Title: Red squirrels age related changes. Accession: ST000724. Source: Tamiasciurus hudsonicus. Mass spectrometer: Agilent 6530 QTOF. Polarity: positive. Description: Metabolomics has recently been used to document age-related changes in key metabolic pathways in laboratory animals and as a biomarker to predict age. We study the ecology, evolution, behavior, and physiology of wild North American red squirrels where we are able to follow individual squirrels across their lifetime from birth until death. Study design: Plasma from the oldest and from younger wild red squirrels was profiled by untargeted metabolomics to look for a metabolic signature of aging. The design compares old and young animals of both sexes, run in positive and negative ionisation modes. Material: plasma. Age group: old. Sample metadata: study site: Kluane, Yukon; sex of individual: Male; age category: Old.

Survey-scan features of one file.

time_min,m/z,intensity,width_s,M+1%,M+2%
0.51,110.009,7.6e5,3,15,14
0.51,151.036,3.2e5,3,18,15
0.51,125.987,9.5e4,3,-,-
0.51,84.960,3.0e4,3,-,-
0.52,223.989,4.3e4,3,-,-
0.52,147.113,6.3e4,3,7,-
0.52,133.097,4.9e4,3,6,-
0.52,146.166,2.9e4,5,-,-
0.52,116.071,2.3e4,3,7,-
0.54,272.944,2.3e4,3,17,-
0.54,408.919,2.0e4,3,-,-
0.56,226.952,3.6e5,3,4,1
0.56,90.977,1.5e5,3,1,-
0.56,158.964,1.1e5,3,2,-
0.56,430.914,7.8e4,3,7,-
0.56,362.927,6.5e4,3,-,-
0.56,498.902,4.4e4,2,-,-
0.56,566.889,4.0e4,2,-,-
0.56,242.925,3.6e4,2,-,-
0.56,770.851,3.0e4,2,-,-
0.56,838.838,2.9e4,2,16,-
0.56,294.939,2.2e4,3,-,-
0.57,216.922,1.1e5,3,-,-
0.57,218.920,3.3e4,2,-,-
0.58,206.894,2.3e4,3,-,-
0.64,140.046,1.1e5,2,6,-
0.64,198.062,5.1e4,2,-,-
0.64,168.041,2.7e4,2,-,-
0.64,176.082,2.5e4,3,-,-
0.65,61.023,7.4e5,3,2,-
0.65,151.122,2.1e5,2,7,-
0.65,257.125,1.2e5,2,-,-
0.65,193.132,1.1e5,3,10,-
0.65,121.051,7.7e4,3,-,-
0.65,76.057,6.2e4,2,-,-
0.65,146.060,4.6e4,3,-,-
0.65,136.026,4.5e4,3,-,-
0.66,154.036,6.1e4,2,-,-
0.66,249.133,3.4e4,2,12,-
0.67,132.055,2.8e5,3,6,3
0.67,178.982,2.0e4,2,-,-
0.67,138.031,5.4e4,4,-,-
0.67,219.146,2.9e4,4,12,-
0.67,381.060,2.3e4,4,13,-
0.68,365.084,5.8e5,4,13,3
0.68,116.049,5.3e5,3,7,-
0.68,70.047,1.0e5,3,6,-
0.68,144.079,5.9e4,3,-,-
0.68,230.072,5.5e4,3,-,-
0.68,120.080,4.9e4,4,-,-
0.68,170.094,4.9e4,3,10,-
0.68,423.044,4.2e4,4,14,35
0.68,594.178,3.4e4,3,26,10
0.68,160.110,2.9e4,4,12,-
0.68,263.172,2.4e4,2,-,-
0.68,765.169,2.0e4,2,24,39
0.69,460.183,5.4e4,3,21,-
0.70,204.102,5.0e4,4,-,-
0.70,130.065,4.9e4,2,9,-
0.70,148.075,2.1e4,3,9,-
0.70,482.166,1.9e4,3,21,-
0.71,118.067,6.5e5,3,6,-
0.71,72.064,4.2e5,3,5,-
0.74,450.995,2.7e4,3,16,6
0.74,429.013,2.5e4,3,15,-
0.77,140.059,2.3e4,3,-,-
0.82,203.051,1.8e5,6,7,-
0.83,135.002,3.7e4,6,-,-
0.85,286.119,1.9e4,5,14,-
0.87,130.049,1.4e5,4,6,-
0.88,152.035,8.1e4,3,7,-
0.88,140.066,3.3e4,7,9,-
0.89,118.086,1.0e6,6,6,1
0.89,72.081,7.9e5,5,5,-
0.93,204.123,1.5e5,4,11,-
0.93,148.096,2.7e4,10,10,-
0.94,139.050,4.6e4,5,-,-
0.95,130.085,1.3e5,8,8,-
0.96,204.063,4.2e4,8,-,-
0.98,159.026,7.9e4,12,7,-
0.98,295.067,2.4e4,8,15,-
0.98,172.040,2.0e4,13,-,-
1.00,150.059,8.3e5,5,6,5
1.00,133.033,1.3e5,5,7,-
1.00,104.054,7.3e4,6,6,5
1.02,182.083,7.1e5,19,-,-
1.02,229.157,2.2e4,17,-,-
1.03,318.121,4.3e4,9,18,4
1.03,280.141,2.0e4,5,16,-
1.04,146.119,1.9e5,6,-,-
1.04,147.119,1.9e4,7,-,-
1.05,215.018,2.1e5,5,6,2
1.05,129.019,2.0e4,5,-,-
1.07,125.023,2.1e4,4,-,-
1.10,404.178,2.1e4,7,27,8
1.11,137.048,3.0e5,10,7,-
1.12,159.030,6.0e4,5,8,3
1.12,295.069,2.8e4,5,14,3
1.22,130.053,8.6e4,6,6,-
1.22,152.036,2.3e4,5,-,-
1.24,129.054,1.0e5,14,-,-
1.26,202.179,8.1e4,3,13,-
1.29,153.040,5.8e4,5,-,-
1.33,229.154,2.3e4,18,16,-
1.34,182.080,1.9e6,6,10,1
1.34,165.053,3.0e5,6,9,-
1.34,136.074,1.4e5,6,-,-
1.34,307.046,2.2e4,11,-,-
1.36,218.137,5.7e4,7,13,3
1.52,154.083,3.8e4,13,9,-
1.52,307.045,1.9e4,13,-,-
1.53,132.102,4.1e6,14,7,1
1.53,86.097,1.9e6,15,5,-
1.53,291.070,7.9e4,24,14,2
1.60,559.152,1.3e5,22,24,6
1.66,218.139,7.0e4,6,11,2
1.72,131.075,7.4e4,6,-,-
1.80,160.076,3.5e4,6,10,-
1.81,445.184,6.6e4,14,25,-
1.81,177.102,2.4e4,7,-,-
1.83,153.065,6.1e4,13,-,-
1.84,293.244,2.2e4,9,-,-
1.87,137.046,1.3e6,7,7,-
1.87,269.089,5.9e5,6,12,2
1.87,537.170,3.5e5,5,24,5
1.87,284.099,5.1e4,6,13,2
1.87,294.155,3.3e4,12,15,-
1.87,152.057,2.3e4,6,-,-
1.92,162.058,1.1e5,7,8,5
2.02,262.165,2.3e4,5,15,-
2.15,169.047,2.3e4,5,-,-
2.24,209.092,2.2e5,9,12,4
2.24,192.065,6.2e4,9,14,2
2.31,322.123,3.3e4,5,17,9
2.32,173.078,4.0e4,11,7,-
2.52,188.033,5.0e4,8,11,-
2.56,131.015,2.9e4,8,-,-
2.57,120.048,1.0e6,8,9,-
2.57,166.052,5.0e6,9,11,1
2.57,149.025,4.2e4,9,12,9
2.57,331.132,3.9e4,6,20,4
2.75,202.143,1.9e4,4,-,-
2.85,232.154,6.8e4,9,13,-
2.89,311.124,2.1e4,4,16,-
3.08,202.144,5.3e4,7,12,-
3.39,220.118,1.7e5,5,11,2
3.39,242.100,1.2e5,5,11,-
3.39,461.211,4.1e4,4,23,5
3.53,157.083,3.6e4,6,8,2
3.56,146.117,4.3e4,6,9,-
3.56,302.196,4.1e4,4,17,-
3.56,169.047,2.0e4,6,8,-
3.60,217.105,6.6e4,8,-,-
3.67,399.213,3.0e4,4,21,24
3.68,159.091,2.1e4,7,-,-
3.68,205.098,3.4e6,7,15,23
3.68,188.071,1.4e6,7,-,-
3.68,189.071,4.8e5,7,10,1
3.68,409.188,1.4e5,6,27,45
3.68,227.079,5.6e4,8,13,22
3.78,199.058,2.6e4,5,-,-
3.84,139.073,5.3e4,5,7,-
3.89,157.084,5.9e4,6,-,-
3.96,220.120,2.5e5,4,13,1
3.96,133.076,8.6e4,4,10,-
4.03,158.081,2.6e4,8,14,-
4.03,180.063,2.1e4,8,-,-
4.10,309.059,2.2e5,6,13,3
4.11,304.105,3.1e4,11,14,-
4.15,244.155,3.0e4,6,14,-
4.19,188.073,2.1e4,8,17,-
4.20,247.145,3.3e5,7,15,2
4.21,60.081,1.9e4,7,5,-
4.23,187.094,5.3e4,6,-,-
4.27,236.128,2.6e4,5,18,-
4.32,243.183,2.8e4,4,28,-
4.43,211.058,3.0e4,5,10,-
4.48,147.056,2.4e4,5,11,-
4.58,136.074,2.6e5,6,7,-
4.59,114.092,6.5e5,5,8,1
4.59,227.176,2.0e5,5,13,2
4.59,249.158,8.7e4,5,13,-
4.67,246.170,5.4e4,5,14,-
4.72,261.144,3.3e4,6,14,-
4.78,155.070,2.1e4,10,11,-
4.93,180.066,5.2e5,8,10,-
4.93,202.048,4.4e5,8,9,1
4.93,105.034,1.3e5,8,8,1
4.93,381.106,2.8e4,8,22,-
4.93,576.130,1.9e4,6,31,8
4.95,261.132,1.7e5,5,11,2
4.95,239.149,5.4e4,6,12,3
5.01,138.055,8.0e4,4,-,-
5.14,275.140,2.3e4,5,19,37
5.19,295.130,1.8e5,10,15,2
5.31,316.213,1.6e5,4,17,3
5.35,263.119,3.7e4,3,-,-
5.46,121.051,1.1e6,7,7,-
5.46,139.062,9.9e5,7,8,1
5.67,455.157,6.1e4,5,21,5
